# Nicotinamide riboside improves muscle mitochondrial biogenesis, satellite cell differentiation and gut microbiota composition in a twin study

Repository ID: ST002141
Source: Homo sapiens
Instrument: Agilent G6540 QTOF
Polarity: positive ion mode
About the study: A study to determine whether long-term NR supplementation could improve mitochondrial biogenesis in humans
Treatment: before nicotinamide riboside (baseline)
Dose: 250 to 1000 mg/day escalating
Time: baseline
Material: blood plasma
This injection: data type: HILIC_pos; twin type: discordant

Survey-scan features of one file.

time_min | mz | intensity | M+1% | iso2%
1.04 | 1402.113 | 1.1e3 | 90 | -
1.04 | 739.515 | 1.1e3 | 54 | -
1.04 | 1430.137 | 7.1e2 | 80 | -
1.04 | 1461.146 | 6.6e2 | 91 | -
1.04 | 219.988 | 4.7e2 | - | -
1.04 | 794.462 | 4.5e2 | - | -
1.04 | 830.438 | 4.5e2 | - | -
1.04 | 421.355 | 4.4e2 | - | -
1.04 | 369.348 | 3.8e2 | - | -
1.05 | 699.540 | 2.0e3 | 47 | -
1.05 | 227.129 | 9.3e2 | - | -
1.05 | 732.554 | 9.1e2 | - | -
1.05 | 779.534 | 8.3e2 | - | -
1.05 | 102.065 | 6.0e2 | - | -
1.05 | 793.467 | 5.6e2 | - | -
1.05 | 800.473 | 5.3e2 | - | -
1.05 | 178.159 | 4.7e2 | - | -
1.06 | 513.816 | 9.7e2 | - | -
1.06 | 802.490 | 5.8e2 | 68 | -
1.06 | 791.454 | 4.0e2 | - | -
1.06 | 157.170 | 3.7e2 | - | -
1.07 | 699.546 | 2.0e3 | 45 | -
1.07 | 180.066 | 1.3e3 | - | -
1.07 | 1378.115 | 1.2e3 | 67 | 42
1.07 | 356.191 | 7.8e2 | - | -
1.07 | 316.320 | 6.5e2 | - | -
1.07 | 1392.127 | 6.1e2 | 106 | -
1.07 | 408.327 | 5.6e2 | - | -
1.07 | 826.425 | 5.3e2 | - | -
1.07 | 1485.134 | 3.8e2 | 91 | -
1.08 | 239.149 | 7.9e2 | - | -
1.08 | 1376.097 | 7.7e2 | 101 | -
1.08 | 251.103 | 5.1e2 | - | -
1.08 | 829.683 | 4.9e2 | 59 | -
1.08 | 113.107 | 4.8e2 | - | -
1.08 | 328.209 | 3.7e2 | - | -
1.08 | 360.228 | 3.7e2 | - | -
1.09 | 418.205 | 1.5e3 | - | -
1.09 | 573.851 | 8.0e2 | - | -
1.09 | 828.435 | 7.0e2 | - | -
1.09 | 283.176 | 5.8e2 | - | -
1.09 | 273.216 | 5.6e2 | - | -
1.09 | 382.258 | 5.2e2 | - | -
1.09 | 197.130 | 4.1e2 | - | -
1.10 | 248.168 | 8.4e2 | - | -
1.10 | 199.128 | 7.1e2 | - | -
1.10 | 659.513 | 7.0e2 | - | -
1.10 | 566.429 | 5.8e2 | - | -
1.10 | 733.553 | 4.3e2 | - | -
1.11 | 697.525 | 1.3e3 | 40 | -
1.11 | 377.189 | 7.2e2 | - | -
1.11 | 713.500 | 7.1e2 | - | -
1.11 | 695.510 | 5.9e2 | - | -
1.11 | 199.180 | 4.8e2 | - | -
1.12 | 398.374 | 8.0e2 | - | -
1.12 | 370.249 | 6.6e2 | - | -
1.12 | 440.384 | 6.6e2 | - | -
1.12 | 347.316 | 5.5e2 | - | -
1.12 | 64.016 | 4.4e2 | - | -
1.12 | 410.347 | 4.2e2 | - | -
1.12 | 201.990 | 4.0e2 | - | -
1.13 | 288.290 | 1.9e3 | - | -
1.13 | 330.227 | 1.6e3 | - | -
1.13 | 488.277 | 9.8e2 | - | -
1.13 | 472.304 | 9.8e2 | 39 | -
1.13 | 495.361 | 9.7e2 | - | -
1.13 | 732.550 | 6.9e2 | - | -
1.13 | 282.281 | 6.6e2 | - | -
1.13 | 337.141 | 6.0e2 | - | -
1.13 | 281.222 | 4.9e2 | - | -
1.13 | 665.459 | 3.7e2 | - | -
1.14 | 358.260 | 1.8e3 | - | -
1.14 | 164.104 | 6.9e2 | - | -
1.14 | 428.384 | 5.0e2 | - | -
1.14 | 123.094 | 5.0e2 | - | -
1.14 | 185.164 | 5.0e2 | - | -
1.14 | 237.234 | 4.8e2 | - | -
1.14 | 155.118 | 4.2e2 | - | -
1.14 | 147.983 | 4.1e2 | - | -
1.14 | 528.425 | 4.0e2 | - | -
1.14 | 372.346 | 3.8e2 | - | -
1.14 | 171.147 | 3.8e2 | - | -
1.15 | 512.416 | 2.1e3 | - | -
1.15 | 645.495 | 1.5e3 | 57 | -
1.15 | 105.954 | 1.4e3 | - | -
1.15 | 337.143 | 7.3e2 | - | -
1.15 | 628.495 | 7.1e2 | - | -
1.15 | 391.288 | 6.2e2 | - | -
1.15 | 351.329 | 5.1e2 | - | -
1.15 | 515.410 | 4.3e2 | - | -
1.15 | 847.691 | 4.3e2 | - | -
1.16 | 626.301 | 1.4e3 | 40 | -
1.16 | 707.490 | 7.3e2 | - | -
1.16 | 285.298 | 7.0e2 | - | -
1.16 | 396.358 | 6.7e2 | - | -
1.16 | 365.345 | 6.0e2 | - | -
1.16 | 382.376 | 5.5e2 | - | -
1.16 | 200.165 | 4.5e2 | - | -
1.16 | 153.138 | 4.4e2 | - | -
1.16 | 466.372 | 4.2e2 | - | -
1.16 | 344.228 | 3.7e2 | - | -
1.17 | 227.172 | 1.4e3 | - | -
1.17 | 297.254 | 1.1e3 | - | -
1.17 | 143.121 | 9.4e2 | - | -
1.17 | 532.436 | 5.9e2 | - | -
1.17 | 746.569 | 5.1e2 | - | -
1.17 | 350.292 | 4.2e2 | - | -
1.17 | 542.426 | 3.9e2 | - | -
1.18 | 302.197 | 1.3e3 | - | -
1.18 | 333.300 | 9.2e2 | - | -
1.18 | 116.107 | 6.5e2 | - | -
1.18 | 262.253 | 6.2e2 | - | -
1.18 | 100.112 | 6.1e2 | - | -
1.18 | 213.197 | 5.7e2 | - | -
1.18 | 328.211 | 5.6e2 | - | -
1.18 | 74.096 | 5.2e2 | - | -
1.18 | 608.464 | 4.3e2 | - | -
1.18 | 319.286 | 4.1e2 | - | -
1.19 | 550.387 | 1.8e3 | 46 | -
1.19 | 226.180 | 1.1e3 | - | -
1.19 | 425.370 | 7.6e2 | - | -
1.19 | 199.083 | 5.9e2 | - | -
1.19 | 590.322 | 5.6e2 | - | -
1.19 | 708.497 | 4.4e2 | - | -
1.20 | 676.285 | 1.7e3 | 36 | -
1.20 | 439.382 | 1.6e3 | - | -
1.20 | 619.480 | 1.5e3 | - | -
1.20 | 336.316 | 1.2e3 | - | -
1.20 | 282.278 | 1.0e3 | 25 | -
1.20 | 346.256 | 5.6e2 | - | -
1.20 | 346.133 | 5.4e2 | - | -
1.20 | 536.373 | 4.8e2 | - | -
1.20 | 136.051 | 4.6e2 | - | -
1.21 | 566.321 | 1.7e3 | - | -
1.21 | 538.386 | 7.9e2 | - | -
1.21 | 582.299 | 6.9e2 | - | -
1.21 | 606.449 | 5.8e2 | - | -
1.21 | 181.169 | 3.8e2 | - | -
1.22 | 562.327 | 2.0e3 | 25 | -
1.22 | 402.285 | 1.2e3 | - | -
1.22 | 613.256 | 1.1e3 | - | -
1.22 | 203.064 | 8.3e2 | - | -
1.22 | 623.289 | 6.7e2 | - | -
1.22 | 688.521 | 5.2e2 | - | -
1.22 | 290.287 | 4.9e2 | - | -
1.23 | 1067.706 | 2.1e3 | 69 | -
1.23 | 1003.711 | 1.2e3 | 69 | -
1.23 | 497.423 | 7.3e2 | - | -
1.23 | 234.222 | 6.5e2 | - | -
1.23 | 300.201 | 5.9e2 | - | -
1.23 | 732.344 | 5.8e2 | - | -
1.23 | 224.176 | 5.2e2 | - | -
1.23 | 325.198 | 5.0e2 | - | -
1.23 | 372.273 | 4.9e2 | - | -
1.23 | 618.487 | 4.5e2 | - | -
1.23 | 454.381 | 4.1e2 | - | -
1.23 | 1281.930 | 4.0e2 | - | -
1.24 | 1001.695 | 1.6e3 | 67 | -
1.24 | 611.243 | 1.2e3 | - | -
1.24 | 504.345 | 1.0e3 | - | -
1.24 | 538.538 | 7.5e2 | - | -
1.24 | 195.148 | 7.2e2 | - | -
1.24 | 580.435 | 6.7e2 | - | -
1.24 | 266.223 | 6.1e2 | - | -
1.24 | 312.156 | 4.8e2 | - | -
1.24 | 243.207 | 4.8e2 | - | -
1.24 | 288.223 | 4.1e2 | - | -
1.24 | 600.333 | 4.1e2 | - | -
1.25 | 560.311 | 1.7e3 | - | -
1.25 | 143.118 | 9.2e2 | - | -
1.25 | 237.232 | 6.1e2 | - | -
1.25 | 153.138 | 4.9e2 | - | -
1.25 | 621.275 | 4.7e2 | - | -
1.25 | 585.375 | 4.1e2 | - | -
1.26 | 258.170 | 2.2e3 | - | -
1.26 | 719.570 | 1.3e3 | 37 | -
1.26 | 578.418 | 1.1e3 | 55 | -
1.26 | 615.486 | 7.4e2 | - | -
1.26 | 721.581 | 5.4e2 | - | -
1.26 | 352.320 | 4.3e2 | - | -
1.26 | 289.293 | 3.9e2 | - | -
1.26 | 440.379 | 3.7e2 | - | -
1.27 | 717.556 | 1.5e3 | 47 | -
1.27 | 598.385 | 8.4e2 | - | -
1.27 | 999.677 | 8.0e2 | - | -
1.27 | 349.290 | 4.1e2 | - | -
1.27 | 309.298 | 4.1e2 | - | -
1.28 | 558.295 | 1.9e3 | 33 | -
1.28 | 609.228 | 1.4e3 | - | -
1.28 | 502.330 | 9.5e2 | 52 | -
1.28 | 466.326 | 7.7e2 | - | -
1.28 | 1029.683 | 6.1e2 | - | -
1.28 | 242.223 | 5.8e2 | - | -
1.28 | 591.452 | 5.4e2 | - | -
1.28 | 137.045 | 4.7e2 | - | -
1.28 | 319.285 | 4.7e2 | - | -
1.28 | 147.076 | 4.4e2 | - | -
1.29 | 566.453 | 1.5e3 | - | -
1.29 | 1037.654 | 1.2e3 | - | -
1.29 | 509.341 | 8.6e2 | - | -
1.29 | 628.500 | 7.9e2 | - | -
1.29 | 257.223 | 6.6e2 | - | -
1.29 | 1277.901 | 4.1e2 | - | -
1.29 | 185.166 | 4.1e2 | - | -
1.29 | 157.170 | 3.8e2 | - | -
1.30 | 595.256 | 1.0e3 | - | -
1.30 | 585.228 | 1.0e3 | 48 | -
1.30 | 168.123 | 8.1e2 | - | -
1.30 | 574.316 | 7.2e2 | - | -
1.30 | 596.260 | 6.7e2 | - | -
1.30 | 145.985 | 6.5e2 | - | -
1.30 | 975.679 | 4.9e2 | - | -
1.30 | 691.534 | 3.8e2 | - | -
1.31 | 1013.653 | 1.7e3 | 66 | -
1.31 | 590.454 | 1.3e3 | - | -
1.31 | 244.191 | 1.2e3 | - | -
1.31 | 128.081 | 6.6e2 | - | -
1.31 | 1253.905 | 6.1e2 | - | -
1.31 | 152.070 | 6.0e2 | - | -
1.31 | 396.332 | 4.6e2 | - | -
1.31 | 347.314 | 4.5e2 | - | -
1.32 | 590.323 | 2.2e3 | - | -
1.32 | 989.657 | 1.4e3 | - | -
1.32 | 1137.683 | 6.8e2 | - | -
1.32 | 259.172 | 3.9e2 | - | -
1.33 | 1135.670 | 1.6e3 | - | -
1.33 | 582.294 | 1.3e3 | - | -
1.33 | 1061.657 | 1.0e3 | 61 | -
1.33 | 363.310 | 9.7e2 | - | -
1.33 | 474.245 | 7.6e2 | - | -
1.33 | 557.444 | 7.1e2 | - | -
1.33 | 1038.659 | 6.5e2 | - | -
1.33 | 643.259 | 6.4e2 | - | -
1.33 | 585.479 | 4.6e2 | - | -
1.33 | 673.526 | 4.1e2 | - | -
1.34 | 175.988 | 6.5e2 | - | -
1.34 | 1109.648 | 4.7e2 | - | -
1.34 | 125.090 | 4.0e2 | - | -
1.35 | 562.326 | 1.6e3 | - | -
1.35 | 217.015 | 1.2e3 | - | -
1.36 | 538.418 | 1.2e3 | - | -
1.37 | 506.359 | 2.0e3 | - | -
1.37 | 1568.060 | 1.4e3 | 94 | -
1.37 | 1589.044 | 1.3e3 | 92 | 106
1.37 | 302.195 | 8.5e2 | - | -
1.37 | 72.044 | 5.0e2 | - | -
1.37 | 1084.676 | 4.4e2 | - | -
1.38 | 672.289 | 2.1e3 | 47 | -
1.38 | 199.155 | 1.8e3 | - | -
1.38 | 136.048 | 1.4e3 | - | -
1.38 | 563.327 | 6.6e2 | - | -
1.38 | 283.102 | 6.3e2 | - | -
1.39 | 560.308 | 2.2e3 | 39 | -
1.39 | 1565.049 | 1.3e3 | 66 | -
1.39 | 536.403 | 1.3e3 | - | -
1.39 | 396.164 | 1.2e3 | - | -
1.39 | 621.273 | 9.6e2 | - | -
1.39 | 1587.032 | 8.9e2 | - | -
1.39 | 152.022 | 8.4e2 | - | -
1.39 | 1085.658 | 8.0e2 | - | -
1.39 | 776.515 | 6.7e2 | - | -
1.39 | 151.062 | 6.3e2 | - | -
1.39 | 1097.619 | 5.4e2 | - | -
1.39 | 339.287 | 5.3e2 | - | -
1.39 | 1083.658 | 4.6e2 | - | -
1.39 | 203.066 | 3.9e2 | - | -
1.40 | 350.182 | 9.4e2 | - | -
1.40 | 524.227 | 6.2e2 | - | -
1.40 | 580.401 | 4.2e2 | - | -
1.41 | 987.641 | 1.4e3 | - | -
1.41 | 583.258 | 7.5e2 | - | -
1.41 | 282.282 | 6.3e2 | - | -
1.41 | 1094.602 | 5.7e2 | - | -
1.41 | 1051.676 | 5.6e2 | - | -
1.41 | 337.274 | 5.2e2 | - | -
1.42 | 1558.999 | 2.0e3 | - | -
1.42 | 1561.019 | 1.7e3 | 94 | 85
1.42 | 271.165 | 7.1e2 | - | -
1.42 | 521.184 | 5.1e2 | - | -
1.42 | 584.262 | 4.9e2 | - | -
1.42 | 440.381 | 4.6e2 | - | -
1.43 | 1027.691 | 2.3e3 | 59 | -
1.43 | 578.393 | 1.0e3 | - | -
1.43 | 963.639 | 9.4e2 | - | -
1.43 | 619.255 | 9.1e2 | - | -
1.43 | 1068.578 | 8.7e2 | - | -
1.43 | 1043.131 | 7.7e2 | - | -
1.44 | 1081.599 | 1.4e3 | 31 | -
1.44 | 255.146 | 8.8e2 | - | -
1.44 | 1532.976 | 8.5e2 | 91 | -
1.44 | 1277.896 | 6.8e2 | 57 | 59
1.45 | 166.063 | 2.1e3 | - | -
1.45 | 770.966 | 8.9e2 | - | -
1.45 | 1515.016 | 7.3e2 | - | -
1.46 | 1018.129 | 1.6e3 | 80 | -
1.46 | 1044.581 | 1.5e3 | 55 | -
1.46 | 313.273 | 1.5e3 | - | -
1.46 | 1508.979 | 1.4e3 | 81 | -
1.46 | 1030.128 | 1.1e3 | 69 | -
1.46 | 104.106 | 1.1e3 | - | -
1.46 | 1031.630 | 8.6e2 | 40 | -
1.46 | 599.435 | 6.4e2 | - | -
1.46 | 671.322 | 5.9e2 | - | -
1.46 | 1266.285 | 4.7e2 | - | -
1.47 | 554.392 | 1.8e3 | 40 | -
1.47 | 1253.896 | 7.5e2 | 87 | 62
1.47 | 670.324 | 5.7e2 | - | -
1.47 | 200.139 | 5.7e2 | - | -
1.47 | 1035.634 | 5.6e2 | - | -
1.47 | 862.624 | 3.9e2 | - | -
1.48 | 586.269 | 7.9e2 | - | -
1.48 | 319.285 | 6.0e2 | - | -
1.48 | 422.348 | 5.1e2 | - | -
1.48 | 210.161 | 5.1e2 | - | -
1.48 | 1485.990 | 4.6e2 | - | -
1.48 | 347.316 | 4.4e2 | - | -
1.49 | 595.255 | 1.7e3 | 34 | -
1.49 | 987.641 | 1.5e3 | 63 | -
1.49 | 1011.641 | 1.2e3 | 62 | -
1.49 | 208.134 | 1.2e3 | - | -
1.49 | 999.650 | 4.9e2 | 85 | -
1.49 | 440.375 | 4.6e2 | - | -
1.49 | 185.164 | 4.5e2 | - | -
1.49 | 384.776 | 4.3e2 | - | -
1.49 | 186.126 | 4.2e2 | - | -
1.50 | 509.342 | 1.8e3 | - | -
1.50 | 585.229 | 1.2e3 | - | -
1.50 | 532.280 | 9.5e2 | - | -
1.50 | 975.649 | 7.8e2 | - | -
1.50 | 59.060 | 7.5e2 | - | -
1.50 | 283.175 | 5.4e2 | - | -
1.50 | 1002.666 | 5.1e2 | - | -
1.51 | 322.284 | 7.3e2 | - | -
1.51 | 242.224 | 6.1e2 | - | -
1.51 | 585.473 | 5.2e2 | - | -
1.51 | 156.112 | 4.7e2 | - | -
1.51 | 391.284 | 4.5e2 | - | -
1.51 | 528.432 | 4.3e2 | - | -
1.51 | 673.324 | 4.0e2 | - | -
1.52 | 132.102 | 2.3e3 | - | -
1.52 | 640.317 | 2.0e3 | 29 | -
1.52 | 193.142 | 7.5e2 | - | -
1.52 | 574.317 | 5.9e2 | - | -
1.52 | 162.127 | 5.0e2 | - | -
1.52 | 702.562 | 4.3e2 | - | -
1.52 | 665.463 | 4.2e2 | - | -
1.52 | 406.201 | 3.9e2 | - | -
1.52 | 629.175 | 3.9e2 | - | -
1.54 | 266.139 | 2.2e3 | - | -
1.54 | 492.307 | 1.3e3 | - | -
1.54 | 711.101 | 8.1e2 | - | -
1.54 | 307.147 | 6.8e2 | - | -
1.54 | 709.101 | 5.6e2 | - | -
1.54 | 780.553 | 5.0e2 | - | -
1.54 | 214.181 | 4.1e2 | - | -
1.55 | 159.028 | 2.0e3 | - | -
1.55 | 339.345 | 1.6e3 | - | -
1.55 | 154.061 | 1.6e3 | - | -
1.55 | 181.084 | 1.5e3 | - | -
1.55 | 480.340 | 1.1e3 | - | -
1.55 | 565.566 | 6.8e2 | - | -
1.55 | 90.935 | 4.6e2 | - | -
1.55 | 372.345 | 4.5e2 | - | -
1.55 | 251.156 | 4.3e2 | - | -
1.55 | 157.136 | 4.2e2 | - | -
1.55 | 356.193 | 4.2e2 | - | -
1.55 | 568.295 | 4.2e2 | - | -
1.56 | 227.175 | 1.3e3 | - | -
1.56 | 226.179 | 9.2e2 | - | -
1.56 | 336.319 | 8.0e2 | - | -
1.56 | 257.223 | 7.5e2 | - | -
1.56 | 131.162 | 7.3e2 | - | -
1.56 | 213.195 | 6.2e2 | - | -
1.56 | 815.005 | 6.1e2 | - | -
1.56 | 584.260 | 4.8e2 | - | -
1.56 | 223.215 | 4.1e2 | - | -
1.56 | 382.379 | 3.9e2 | - | -
1.57 | 963.640 | 1.3e3 | 76 | -
1.57 | 174.125 | 4.9e2 | - | -
1.57 | 466.326 | 3.8e2 | - | -
1.58 | 428.337 | 1.1e3 | - | -
1.58 | 935.613 | 7.6e2 | - | -
1.58 | 434.203 | 7.4e2 | - | -
1.58 | 702.540 | 7.2e2 | - | -
1.58 | 156.114 | 5.3e2 | - | -
1.58 | 237.234 | 5.2e2 | - | -
1.58 | 213.145 | 4.6e2 | - | -
1.58 | 675.675 | 4.3e2 | - | -
1.58 | 515.412 | 3.8e2 | - | -
1.59 | 506.269 | 7.6e2 | - | -
1.59 | 679.509 | 6.7e2 | - | -
1.59 | 283.129 | 5.9e2 | - | -
1.59 | 454.370 | 5.0e2 | - | -
1.59 | 119.089 | 4.7e2 | - | -
1.59 | 347.232 | 4.7e2 | - | -
1.59 | 141.102 | 4.4e2 | - | -
1.61 | 199.179 | 5.7e2 | - | -
1.62 | 497.420 | 9.4e2 | - | -
1.62 | 146.027 | 7.9e2 | - | -
1.62 | 466.292 | 7.1e2 | - | -
